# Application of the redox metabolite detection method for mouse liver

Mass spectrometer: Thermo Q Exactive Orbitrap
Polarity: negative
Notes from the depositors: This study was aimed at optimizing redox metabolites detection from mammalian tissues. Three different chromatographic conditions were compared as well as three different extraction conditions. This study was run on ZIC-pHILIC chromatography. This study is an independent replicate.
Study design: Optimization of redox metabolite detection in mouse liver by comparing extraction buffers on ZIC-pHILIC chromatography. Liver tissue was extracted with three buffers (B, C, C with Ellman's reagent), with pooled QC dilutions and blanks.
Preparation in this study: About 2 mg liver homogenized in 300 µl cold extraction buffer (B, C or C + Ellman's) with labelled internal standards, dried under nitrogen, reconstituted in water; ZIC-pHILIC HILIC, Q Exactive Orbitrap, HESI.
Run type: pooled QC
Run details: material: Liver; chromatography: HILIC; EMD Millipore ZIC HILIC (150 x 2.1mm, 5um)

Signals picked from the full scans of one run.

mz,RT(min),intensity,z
189.004,9.01,1.4e5,-
125.018,9.01,1.2e5,-
441.180,9.01,1.2e5,-
365.037,9.01,1.2e5,-
134.047,9.01,1.0e5,-
544.069,9.01,8.4e4,1
472.074,9.01,7.3e4,-
105.936,9.01,6.8e4,-
381.111,9.01,6.6e4,-
256.096,9.01,6.4e4,-
357.027,9.01,5.1e4,-
469.211,9.01,4.9e4,-
521.080,9.01,4.0e4,-
375.003,9.01,3.4e4,-
488.204,9.01,3.3e4,-
339.057,9.01,2.8e4,-
269.212,9.01,2.6e4,-
565.036,9.01,2.6e4,-
572.052,9.01,2.5e4,-
265.164,9.01,2.5e4,-
615.009,9.01,2.2e4,-
419.008,9.01,2.2e4,-
679.141,9.01,2.1e4,-
291.161,9.01,2.1e4,-
201.021,9.04,1.4e5,-
493.053,9.04,1.3e5,1
83.014,9.04,1.3e5,-
437.020,9.04,9.4e4,-
393.049,9.04,7.8e4,-
72.993,9.04,7.5e4,-
155.108,9.04,7.4e4,-
515.232,9.04,5.6e4,-
86.001,9.04,4.4e4,-
378.073,9.04,4.2e4,-
375.015,9.04,3.9e4,-
234.158,9.04,3.8e4,-
304.070,9.04,3.4e4,-
557.143,9.04,3.3e4,-
424.034,9.04,3.1e4,-
593.026,9.04,2.8e4,-
335.096,9.04,2.7e4,-
543.061,9.04,2.6e4,-
294.180,9.04,2.4e4,-
313.061,9.04,2.2e4,-
678.139,9.06,4.5e4,-
209.030,9.06,1.4e5,-
127.004,9.06,1.2e5,-
118.041,9.06,9.4e4,-
350.049,9.06,9.0e4,-
277.943,9.06,7.6e4,-
514.018,9.06,5.0e4,-
376.041,9.06,4.9e4,-
468.010,9.06,4.6e4,-
393.013,9.06,4.5e4,-
693.122,9.06,4.4e4,1
154.014,9.06,4.2e4,-
233.191,9.06,3.8e4,-
366.041,9.06,3.6e4,-
324.017,9.06,3.0e4,-
640.051,9.06,2.8e4,-
262.153,9.06,2.8e4,-
91.773,9.06,2.7e4,-
319.100,9.06,2.2e4,-
696.061,9.06,2.2e4,-
266.151,9.08,3.0e4,-
174.963,9.09,1.2e5,-
520.035,9.09,8.8e4,-
501.216,9.09,8.8e4,-
125.004,9.09,7.9e4,-
161.009,9.09,7.4e4,-
487.201,9.09,6.6e4,-
323.025,9.09,5.2e4,-
194.082,9.09,4.1e4,-
221.182,9.09,3.9e4,-
596.086,9.09,3.8e4,-
570.998,9.09,3.5e4,-
272.008,9.09,3.4e4,-
362.049,9.09,3.3e4,-
447.023,9.09,2.7e4,-
247.171,9.09,2.7e4,-
396.006,9.09,2.7e4,-
250.153,9.09,2.2e4,-
535.075,9.09,2.0e4,-
396.961,9.11,8.4e4,-
175.086,9.11,1.2e5,-
163.062,9.11,5.9e4,-
549.060,9.11,5.1e4,-
278.002,9.11,4.8e4,-
163.025,9.11,4.8e4,-
463.001,9.11,4.6e4,-
183.103,9.11,4.5e4,-
137.967,9.11,4.4e4,-
114.936,9.11,4.1e4,-
117.056,9.11,4.1e4,-
458.083,9.11,3.9e4,-
373.027,9.11,3.5e4,-
396.019,9.11,3.4e4,-
280.236,9.11,3.2e4,-
383.047,9.11,3.1e4,-
239.202,9.11,2.9e4,-
